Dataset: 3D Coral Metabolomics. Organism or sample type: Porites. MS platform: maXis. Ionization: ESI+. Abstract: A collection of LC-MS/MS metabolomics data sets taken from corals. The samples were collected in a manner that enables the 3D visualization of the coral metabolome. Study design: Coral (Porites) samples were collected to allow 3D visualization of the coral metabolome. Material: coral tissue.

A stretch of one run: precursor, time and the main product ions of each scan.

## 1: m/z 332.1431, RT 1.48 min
mz,intensity
149.049,999
105.023,136
97.977,132
205.004,119
151.076,97
114.042,94
329.206,94
176.962,90
267.932,53

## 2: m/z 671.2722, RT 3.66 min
mz,intensity
541.211,999
513.214,639
496.187,585
497.194,505
321.121,331
350.142,284
338.150,282
529.203,275
542.213,251
322.121,245
463.190,237
467.197,228
484.188,221
495.150,197
495.183,188
530.201,186
136.063,179
334.121,179
279.120,169
331.041,169
383.213,165
440.192,165
290.316,162
543.205,160
365.141,157
128.096,155
230.105,155
498.253,155

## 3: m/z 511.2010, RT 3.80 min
mz,intensity
511.199,999
102.101,165
371.210,152
175.031,147
337.094,147
103.923,140
207.093,140
229.144,132
365.099,123
371.018,123
292.899,120
286.084,118
145.031,116
363.062,116
258.911,114
218.036,112
470.207,107
108.088,105
204.029,105
366.133,105
174.868,103
278.099,103
330.968,103
426.105,103
455.157,103
249.033,100
281.032,98
356.141,98

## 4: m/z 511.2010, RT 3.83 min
mz,intensity
511.199,999
453.915,166
285.912,164
164.014,161
360.703,156
164.909,154
272.123,154
293.063,154
368.137,154
297.047,140
341.011,132
437.141,132
367.100,130
365.156,123
98.034,120
367.035,120
395.118,118
301.108,116
266.110,113
445.251,113
213.106,111
228.059,111
168.064,104
218.906,104
373.020,104
167.096,101
501.191,101
216.021,99

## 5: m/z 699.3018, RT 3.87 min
mz,intensity
541.206,999
496.186,618
513.217,604
542.211,407
699.304,390
508.243,277
340.145,228
514.220,226
333.122,209
468.200,207
529.203,202
485.184,197
321.121,195
383.353,179
515.235,179
497.190,174
136.068,172
477.043,169
491.223,169
338.155,162
543.212,160
548.012,155
279.136,150
428.942,146
454.178,143
139.866,139
188.115,139
414.361,139

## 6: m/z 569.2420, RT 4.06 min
mz,intensity
569.243,999
198.933,142
347.024,130
407.410,130
319.874,122
215.916,115
243.025,115
557.790,113
120.067,111
423.152,111
355.920,109
131.078,105
215.043,105
303.066,105
314.947,105
337.098,105
408.049,103
199.137,101
267.210,97
332.783,93
353.935,93
401.179,93
301.808,89
334.813,89
446.248,89
250.806,87
271.150,87
320.062,87

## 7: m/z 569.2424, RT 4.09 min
mz,intensity
569.243,999
240.009,77
213.100,75
144.084,67
244.782,65
300.190,62
380.226,62
445.246,62
127.020,60
261.161,60
273.111,58
344.876,58
406.015,58
338.094,57
423.140,56
436.197,56
196.857,54
299.144,54
388.245,54
396.918,53
513.220,53
301.225,52
434.924,52
185.073,51
311.840,51
347.157,50
400.972,50
554.284,50

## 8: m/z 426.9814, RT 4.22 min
mz,intensity
408.972,999
426.984,541
410.973,379
424.981,377
351.915,318
406.967,297
354.910,253
355.911,251
353.918,188
271.985,169
219.085,164
227.048,150
279.153,143
181.095,137
279.182,137
385.149,137
317.142,133
361.042,133
352.913,131
316.010,129
131.040,118
409.979,118
230.883,114
188.063,112
279.927,112
287.019,112
303.108,110
340.922,110

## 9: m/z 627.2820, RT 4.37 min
mz,intensity
627.291,999
349.198,188
323.087,162
333.080,151
278.141,146
324.026,144
314.827,141
377.189,139
607.994,139
178.114,137
283.143,132
404.999,130
69.951,127
549.041,127
514.689,125
337.098,123
344.127,121
369.053,118
334.991,116
335.017,114
403.173,114
189.013,109
549.190,107
373.907,104
502.946,104
121.047,100
281.189,100
503.070,100

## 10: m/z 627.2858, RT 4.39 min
mz,intensity
627.286,999
353.188,166
625.263,157
182.043,137
309.199,125
462.088,121
391.043,120
548.240,120
436.891,114
371.103,112
231.098,108
337.167,108
410.977,102
338.106,100
608.161,100
303.195,98
454.258,96
539.640,96
557.992,96
560.964,96
157.037,94
375.077,94
306.120,92
594.347,92
624.406,92
625.405,90
305.129,88
479.031,88

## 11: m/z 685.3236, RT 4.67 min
mz,intensity
685.325,999
541.066,233
246.149,168
327.121,150
550.821,137
511.101,135
533.129,133
657.299,133
393.165,128
98.095,126
412.878,126
257.183,124
278.817,124
622.891,124
373.192,122
64.958,118
129.101,118
425.158,115
495.249,115
567.276,115
248.804,113
431.130,113
585.925,113
253.154,111
359.217,111
447.113,111
488.592,111
335.770,107

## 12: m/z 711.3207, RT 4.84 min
mz,intensity
711.318,999
521.198,145
301.211,143
117.058,141
520.187,141
203.044,129
339.152,127
319.944,125
387.133,125
606.024,125
333.973,120
364.211,120
613.200,118
387.219,116
413.180,116
167.134,114
240.758,112
353.269,110
392.979,110
423.999,110
475.927,110
482.922,110
193.884,108
493.284,108
553.277,108
593.145,108
349.227,106
684.046,106

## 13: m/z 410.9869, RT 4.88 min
mz,intensity
410.987,999
353.914,503
351.914,425
355.917,362
408.988,335
356.914,129
352.907,125
353.958,108
354.919,105
147.109,90
245.084,86
135.034,81
151.095,81
207.058,81
193.063,80
239.117,78
267.112,75
341.892,72
408.752,68
129.999,67
175.068,66
129.060,63
148.104,63
175.023,63
273.004,63
275.999,63
104.095,62
107.030,62

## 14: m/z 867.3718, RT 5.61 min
mz,intensity
453.165,999
454.165,383
455.169,216
437.195,118
456.165,72
438.192,70
111.998,54
257.033,50
433.270,46
553.843,46
452.222,44
722.985,44
415.203,44
429.995,42
377.158,41
455.932,41
487.076,41
201.066,40
664.042,39
455.041,39
180.061,37
528.846,37
455.084,36
447.125,36
453.008,36
243.046,35
319.226,35
670.718,34

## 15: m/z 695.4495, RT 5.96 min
mz,intensity
359.215,999
361.234,488
360.215,257
361.209,194
337.104,177
417.194,163
357.200,161
397.167,159
362.229,152
285.159,140
329.177,140
519.226,140
267.700,136
343.140,131
375.211,127
412.178,123
324.011,121
362.384,121
296.814,119
154.111,115
233.151,115
513.268,113
184.063,111
301.069,111
335.195,111
140.065,108
165.077,108
198.058,108

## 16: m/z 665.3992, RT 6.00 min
mz,intensity
345.202,999
343.183,827
346.202,547
344.183,516
381.196,245
347.200,138
188.090,102
167.070,96
359.217,90
193.818,89
424.678,83
301.956,82
382.215,81
255.083,79
352.228,79
516.399,79
255.179,78
330.177,78
162.084,77
295.063,77
353.071,77
433.805,77
165.042,74
495.266,74
124.925,72
137.044,72
329.134,72
349.060,72

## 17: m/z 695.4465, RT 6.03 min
mz,intensity
359.216,999
360.219,337
518.194,217
345.195,196
383.212,173
205.072,156
385.232,156
335.213,145
206.921,133
359.292,131
552.077,131
271.003,129
209.074,126
423.291,126
179.134,124
290.167,120
373.231,120
338.098,118
361.190,118
361.239,118
133.059,116
214.129,114
553.068,112
337.167,110
346.188,110
271.025,107
315.893,107
360.279,107

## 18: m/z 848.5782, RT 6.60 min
mz,intensity
504.343,999
505.345,669
104.095,367
445.267,239
446.267,164
636.269,164
732.145,147
423.210,145
579.036,145
105.094,143
168.025,143
520.324,143
727.066,143
508.117,136
508.359,133
721.022,131
177.102,129
593.090,126
788.098,124
365.208,122
413.213,122
694.391,122
807.987,122
731.462,119
164.934,117
518.371,117
446.542,112
482.353,112

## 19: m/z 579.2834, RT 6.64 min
mz,intensity
301.137,999
302.147,144
335.122,143
353.261,120
579.290,101
462.186,95
505.119,82
131.076,78
445.279,78
210.768,74
231.059,70
117.062,68
149.017,68
302.178,68
371.169,68
401.243,68
305.008,66
343.192,66
133.078,64
245.067,64
369.245,64
236.768,62
239.234,62
338.109,62
354.283,62
374.834,62
183.032,60
224.016,60

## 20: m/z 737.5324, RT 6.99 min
mz,intensity
371.253,999
389.266,421
393.238,319
372.258,298
147.037,245
390.267,215
387.220,168
191.067,149
357.873,129
405.228,126
367.787,118
360.826,109
200.072,107
222.082,105
263.115,103
362.817,99
103.011,97
264.109,95
299.265,95
704.954,92
447.054,90
345.167,88
417.824,88
148.041,86
189.087,86
159.111,84
386.176,83
297.129,82

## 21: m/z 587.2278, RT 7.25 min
mz,intensity
587.227,999
329.206,212
527.208,189
457.234,186
543.236,179
484.223,172
514.205,172
483.215,158
512.230,153
155.821,151
423.205,148
111.068,146
341.205,146
486.690,144
511.211,144
90.965,141
206.047,141
213.089,141
354.979,141
134.010,139
248.813,137
389.374,134
543.302,134
145.052,132
302.108,132
424.228,127
321.122,125
486.208,120

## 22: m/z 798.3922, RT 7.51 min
mz,intensity
168.030,999
653.343,403
184.068,236
654.355,145
167.065,116
151.002,113
169.037,111
534.958,109
294.156,106
636.346,104
609.362,101
167.035,97
167.978,94
238.902,94
148.967,92
455.360,92
547.137,90
764.789,90
78.077,89
441.135,87
512.265,87
143.077,85
308.754,85
411.231,85
678.314,84
682.394,84
700.211,84
317.198,80

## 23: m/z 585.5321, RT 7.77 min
mz,intensity
304.258,999
305.260,259
282.277,156
349.207,147
307.219,124
272.943,122
353.213,119
177.123,110
166.008,109
459.339,107
135.113,102
119.075,96
308.196,95
309.209,95
527.156,95
248.237,93
213.022,92
225.123,92
259.282,90
443.296,90
528.357,89
140.992,87
251.121,87
387.180,86
532.303,84
150.056,83
178.010,83
225.965,83

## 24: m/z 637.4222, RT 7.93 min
mz,intensity
637.423,999
559.234,450
587.219,193
295.163,167
545.365,167
561.227,155
619.253,147
620.252,125
87.034,122
400.232,117
497.296,113
351.177,112
411.328,107
578.419,105
575.640,91
296.157,90
164.921,86
208.856,83
269.124,83
365.198,83
408.125,83
141.154,81
615.516,79
431.271,78
621.253,78
329.195,76
473.206,76
588.232,76

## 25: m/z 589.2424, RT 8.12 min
mz,intensity
589.243,999
529.226,124
533.256,99
485.236,89
501.225,88
473.232,76
502.423,75
529.518,74
432.163,72
251.114,71
82.930,69
211.102,66
339.093,66
506.227,65
168.027,63
372.942,62
441.227,62
427.160,61
431.906,61
487.259,61
275.267,59
492.267,59
497.086,59
530.231,59
397.120,58
133.054,57
136.064,56
444.230,56

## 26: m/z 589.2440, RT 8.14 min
mz,intensity
589.243,999
529.217,349
485.232,162
471.225,133
530.233,130
79.044,120
483.209,111
531.232,111
533.264,111
485.271,105
510.431,98
516.923,92
162.989,89
502.228,86
545.260,85
549.101,85
164.918,79
252.964,77
124.987,76
164.021,76
250.145,76
220.119,75
332.297,73
456.196,73
587.538,73
336.864,72
487.245,72
516.209,72

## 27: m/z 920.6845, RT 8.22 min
mz,intensity
920.679,999
184.881,525
662.706,518
259.125,511
381.222,511
127.040,496
625.448,496
177.109,437
591.350,437
309.044,429
326.093,422
578.623,422
349.268,414
358.331,414
454.189,414
564.896,414
192.059,407
230.035,407
254.826,400
599.625,400
166.213,377
580.585,377
313.308,370
434.670,370
513.057,370
729.574,370
117.079,363
327.199,363

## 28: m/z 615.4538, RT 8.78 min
mz,intensity
133.076,999
177.105,704
199.118,393
239.143,337
221.134,295
232.120,285
144.062,253
353.208,248
231.143,232
215.023,224
265.169,214
188.093,211
134.078,203
327.202,200
494.396,200
166.121,195
124.065,192
503.293,192
447.397,187
219.111,185
189.100,182
166.083,179
297.315,179
167.083,177
175.086,174
277.140,174
256.820,171
141.152,169

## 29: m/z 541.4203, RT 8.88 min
mz,intensity
541.420,999
335.228,128
142.113,123
368.393,111
333.186,102
165.164,101
124.926,99
372.168,99
371.160,96
283.276,94
379.266,94
397.208,94
413.670,91
228.918,89
396.230,87
504.396,87
203.981,86
312.750,86
111.075,84
277.161,84
296.065,84
165.118,81
326.726,81
162.903,79
184.879,79
498.391,79
140.898,77
411.732,76

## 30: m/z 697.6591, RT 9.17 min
mz,intensity
360.321,999
361.322,310
286.962,93
247.155,88
255.116,84
467.282,84
432.684,82
140.059,80
97.050,78
254.814,78
484.895,77
474.853,74
80.931,71
181.119,71
163.076,70
347.265,70
357.140,70
165.988,68
283.006,67
234.115,66
345.759,66
251.928,64
359.089,64
519.051,64
324.846,63
358.046,63
360.148,63
365.125,63

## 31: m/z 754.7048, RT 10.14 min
mz,intensity
432.688,999
488.651,841
490.654,554
430.697,498
314.775,410
434.685,363
374.731,334
485.690,290
486.654,284
376.730,255
436.685,255
200.856,252
372.733,243
222.879,226
254.818,214
546.602,214
198.862,208
296.694,199
365.266,196
385.742,196
752.493,196
489.686,190
260.779,185
438.708,185
506.374,185
536.711,185
441.202,182
260.814,176

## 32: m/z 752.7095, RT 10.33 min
mz,intensity
430.695,999
432.690,739
488.652,588
490.653,423
486.658,333
256.817,299
428.699,259
434.686,257
429.731,195
374.737,179
370.742,156
206.990,154
482.726,147
372.749,143
300.278,141
258.818,139
427.725,129
428.785,125
80.933,121
365.132,116
133.091,114
433.735,114
198.851,112
316.770,112
351.959,107
426.779,105
432.754,103
157.883,101

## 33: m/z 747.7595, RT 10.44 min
mz,intensity
430.695,999
372.736,528
374.732,391
425.741,391
427.738,335
428.702,333
485.704,326
432.688,316
370.741,256
429.739,253
483.712,244
254.813,239
371.774,215
424.779,212
478.740,198
369.778,195
312.777,186
345.139,181
367.784,181
376.731,176
314.777,171
337.106,169
198.859,164
486.658,157
374.801,154
220.870,152
355.186,152
501.245,150

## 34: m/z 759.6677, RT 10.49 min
mz,intensity
490.652,999
548.612,750
488.656,686
432.692,430
546.618,308
430.695,286
256.820,262
372.738,222
374.732,198
196.857,195
434.689,187
258.812,167
312.776,167
314.774,160
254.821,156
547.651,155
544.617,153
428.702,149
486.657,135
492.721,129
550.612,124
701.351,122
123.035,116
135.055,115
220.787,115
341.203,115
144.054,111
558.525,111

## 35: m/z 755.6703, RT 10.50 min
mz,intensity
432.696,999
488.655,794
490.653,781
434.690,546
430.698,413
436.688,389
485.698,255
428.698,223
256.818,197
486.657,193
258.814,183
486.690,180
488.701,177
372.741,174
196.859,155
483.707,148
126.061,136
314.774,132
382.965,128
460.364,128
544.619,128
317.150,126
318.213,126
376.732,126
233.022,122
182.098,120
147.045,118
206.887,116

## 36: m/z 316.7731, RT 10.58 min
mz,intensity
149.050,999
198.854,796
256.117,703
256.063,567
315.169,559
107.043,550
198.095,542
163.104,533
174.044,525
259.158,508
260.112,500
257.120,491
177.099,474
210.116,474
261.124,466
272.173,457
315.176,449
201.101,432
242.084,432
314.193,432
259.091,423
80.930,415
258.068,415
140.895,406
168.028,398
213.109,390
239.081,390
252.108,390

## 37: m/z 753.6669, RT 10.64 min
mz,intensity
490.654,999
430.696,825
488.654,792
434.691,508
432.687,464
483.690,400
374.734,354
376.723,344
429.733,323
436.685,271
256.813,261
486.653,261
372.733,245
485.696,243
428.698,205
258.814,197
198.855,174
300.797,174
378.729,166
356.929,151
487.684,151
483.852,143
492.651,141
196.857,137
161.144,135
233.020,133
211.033,131
232.963,131

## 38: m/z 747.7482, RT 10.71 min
mz,intensity
428.697,999
425.739,713
430.696,678
374.730,661
372.735,572
370.737,559
427.741,463
432.686,385
371.771,335
424.779,260
429.728,255
483.691,246
369.777,220
482.734,215
480.739,196
258.818,191
687.462,175
479.782,168
198.848,154
314.780,154
569.409,151
368.877,149
631.165,146
254.818,142
401.275,135
481.708,135
511.567,135
292.042,132

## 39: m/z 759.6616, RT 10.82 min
mz,intensity
490.653,999
434.688,676
492.652,650
432.692,587
256.816,557
488.657,550
548.613,407
430.694,372
374.736,351
546.613,300
372.739,276
254.816,262
312.777,257
428.706,232
198.854,199
489.701,171
494.653,168
168.030,161
681.482,159
543.651,154
544.608,154
428.930,150
271.046,147
329.806,147
550.611,145
309.321,138
604.578,138
411.248,136

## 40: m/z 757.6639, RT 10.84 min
mz,intensity
488.654,999
490.651,716
434.684,517
430.699,317
374.730,216
548.609,200
546.608,194
370.741,186
372.742,186
486.656,185
436.676,172
544.623,150
233.018,144
256.817,131
432.693,126
258.812,120
318.769,116
550.619,116
488.723,113
131.060,97
488.767,94
146.050,92
254.819,92
372.053,91
438.681,91
489.684,91
588.541,88
189.040,87

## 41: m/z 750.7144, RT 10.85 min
mz,intensity
430.696,999
432.694,725
428.697,599
374.732,596
425.735,510
487.691,409
485.698,393
483.700,360
372.734,353
429.731,317
258.812,298
376.725,283
427.737,283
254.821,280
256.813,267
486.666,264
488.652,255
316.765,246
196.859,240
208.893,237
314.774,230
482.738,230
438.080,224
198.852,215
434.690,209
337.105,206
163.996,203
371.771,203

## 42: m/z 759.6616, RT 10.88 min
mz,intensity
490.652,999
488.655,616
430.695,474
436.688,426
432.694,356
546.613,304
256.819,278
434.689,278
544.609,267
548.613,263
312.778,249
550.601,202
545.651,197
372.737,193
490.715,190
370.745,188
541.654,184
374.728,181
376.733,179
314.773,168
89.045,163
258.814,163
604.559,159
254.817,158
486.653,154
668.524,154
428.703,149
385.754,136

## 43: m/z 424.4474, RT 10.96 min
mz,intensity
424.447,999
200.191,258
228.225,209
80.934,145
88.062,135
194.119,135
111.041,128
269.078,126
172.160,120
203.070,117
203.129,117
212.094,117
103.993,113
119.077,111
140.897,106
142.927,106
303.152,104
137.084,102
202.079,102
237.019,100
309.131,100
309.271,96
393.420,96
151.029,95
259.048,95
121.090,93
225.087,93
340.041,93

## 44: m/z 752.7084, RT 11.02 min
mz,intensity
430.693,999
432.692,886
488.651,500
485.693,413
254.819,319
434.694,313
490.650,298
483.706,281
374.734,237
427.747,237
370.740,225
431.738,225
372.738,220
196.860,212
511.565,172
473.313,170
428.701,166
540.702,162
436.689,143
376.735,134
378.724,134
438.064,132
489.680,132
370.835,128
380.719,128
487.685,128
219.118,126
318.826,126

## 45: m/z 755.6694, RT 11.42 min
mz,intensity
490.653,999
488.654,676
432.689,605
434.687,587
430.697,441
428.691,332
486.670,321
370.738,273
372.732,266
374.735,257
544.613,209
546.611,203
485.691,198
260.841,189
256.821,187
196.862,180
490.709,178
487.695,171
254.824,166
198.852,164
209.077,164
376.735,157
391.276,157
436.694,157
427.741,152
258.811,146
449.733,143
434.738,139

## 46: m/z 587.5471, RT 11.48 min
mz,intensity
587.548,999
198.855,193
238.961,175
335.938,164
213.005,162
214.251,162
261.027,159
253.106,157
231.056,148
259.234,143
107.958,141
199.090,141
469.359,134
96.044,130
125.014,130
147.044,125
585.589,123
348.945,118
273.062,116
211.088,112
296.205,112
211.036,107
461.404,105
256.817,100
313.165,100
548.598,100
233.015,98
585.213,98

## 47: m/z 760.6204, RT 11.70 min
mz,intensity
546.613,999
548.606,472
550.614,372
544.603,348
545.653,262
543.652,219
432.692,217
547.650,205
606.560,205
488.650,198
471.151,188
256.812,184
604.563,184
186.116,181
598.649,179
599.629,155
254.822,153
603.641,148
233.020,143
423.433,143
440.721,141
372.730,138
401.091,138
196.859,136
717.426,136
138.985,134
375.314,129
436.686,129

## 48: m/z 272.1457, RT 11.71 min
mz,intensity
148.078,999
230.134,566
189.111,318
149.082,221
170.085,179
211.114,166
83.054,154
189.073,143
231.136,143
172.075,139
255.153,137
215.105,130
185.103,124
232.148,116
171.098,111
243.136,111
228.104,109
179.065,107
212.089,103
157.089,101
256.142,101
107.048,97
125.058,97
230.044,97
122.020,95
174.092,93
184.066,93
190.135,93

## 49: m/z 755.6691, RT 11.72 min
mz,intensity
488.650,999
434.687,592
374.729,483
432.690,407
430.691,377
544.625,283
486.658,281
428.697,260
256.814,248
196.856,238
546.609,220
258.816,207
200.847,202
518.330,187
579.002,172
338.782,167
425.105,164
436.685,162
376.059,157
487.691,157
523.398,157
399.759,154
477.951,154
98.904,152
372.774,152
434.737,152
360.318,149
508.726,149

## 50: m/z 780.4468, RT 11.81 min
mz,intensity
432.695,999
488.658,381
430.696,364
490.651,340
256.815,320
254.822,276
428.697,261
606.573,239
370.742,231
258.811,229
281.841,217
515.727,212
777.568,209
374.729,190
434.691,185
608.583,177
314.777,172
360.323,172
459.712,172
198.860,165
486.655,157
610.557,157
125.085,150
179.098,150
249.138,150
372.280,148
208.880,145
372.736,145

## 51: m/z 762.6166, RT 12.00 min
mz,intensity
548.606,999
430.694,622
550.598,537
488.656,487
254.812,419
492.651,402
486.654,336
606.566,296
428.700,286
256.815,266
432.688,261
602.579,193
135.864,188
543.630,188
101.058,186
490.702,178
465.747,171
488.581,166
266.843,163
371.170,161
389.742,161
331.192,156
439.066,156
386.714,153
434.685,153
193.074,151
255.232,151
312.778,151
